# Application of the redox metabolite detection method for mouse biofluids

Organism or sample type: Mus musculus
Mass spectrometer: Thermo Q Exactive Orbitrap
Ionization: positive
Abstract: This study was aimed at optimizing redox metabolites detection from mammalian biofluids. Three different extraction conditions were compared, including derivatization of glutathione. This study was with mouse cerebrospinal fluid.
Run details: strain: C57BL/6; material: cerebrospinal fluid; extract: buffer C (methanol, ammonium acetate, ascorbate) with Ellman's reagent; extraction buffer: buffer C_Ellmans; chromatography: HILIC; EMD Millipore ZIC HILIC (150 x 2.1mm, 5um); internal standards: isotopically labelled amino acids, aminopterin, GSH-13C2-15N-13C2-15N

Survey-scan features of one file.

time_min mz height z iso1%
20.33 532.383 1.8e4 - -
20.33 125.038 1.7e4 - -
20.36 74.099 4.3e4 - -
20.36 222.917 2.2e4 - -
20.36 194.154 2.1e4 - -
20.36 136.076 2.0e4 - -
20.36 127.050 1.7e4 - -
20.38 478.793 3.2e4 - -
20.38 75.093 1.8e4 - -
20.41 324.859 4.5e4 - -
20.41 117.102 2.0e4 - -
20.43 306.858 9.0e4 - -
20.43 428.795 2.3e4 - -
20.43 494.767 2.2e4 - -
20.43 404.824 1.9e4 - -
20.43 578.741 1.8e4 - -
20.46 84.044 2.5e4 - -
20.46 576.409 1.7e4 - -
20.48 139.050 4.9e4 - -
20.48 573.219 3.3e4 - -
20.48 388.803 3.2e4 - -
20.48 234.148 2.3e4 - -
20.51 333.165 2.4e4 - -
20.51 243.980 2.3e4 - -
20.51 101.071 2.0e4 - -
20.51 134.118 2.0e4 - -
20.51 488.357 2.0e4 - -
20.51 99.055 1.7e4 - -
20.53 232.040 2.7e4 - -
20.53 340.833 2.5e4 - -
20.53 194.877 2.4e4 - -
20.53 216.868 2.4e4 - -
20.56 268.863 2.2e4 - -
20.56 170.165 1.8e4 - -
20.58 176.875 9.0e4 - -
20.58 162.899 7.4e4 - -
20.58 282.839 7.0e4 - -
20.58 78.956 5.9e4 - -
20.58 94.930 5.2e4 - -
20.58 406.804 2.3e4 - -
20.58 160.133 1.8e4 - -
20.61 200.894 7.8e4 - -
20.61 234.869 4.0e4 - -
20.61 322.832 3.7e4 - -
20.61 300.841 3.3e4 - -
20.61 187.133 2.2e4 - -
20.61 163.029 1.7e4 - -
20.63 125.038 2.2e4 - -
20.63 178.873 2.1e4 - -
20.63 620.435 1.9e4 - -
20.66 234.923 4.7e4 - -
20.66 242.910 3.7e4 - -
20.66 141.066 2.7e4 - -
20.66 91.054 2.1e4 - -
20.68 414.005 1.1e5 - -
20.68 394.846 2.0e4 - -
20.68 144.043 1.7e4 - -
20.71 118.123 1.9e4 - -
20.78 139.050 4.7e4 - -
20.78 142.142 1.8e4 - -
20.86 131.118 1.9e4 - -
20.88 217.106 2.4e4 - -
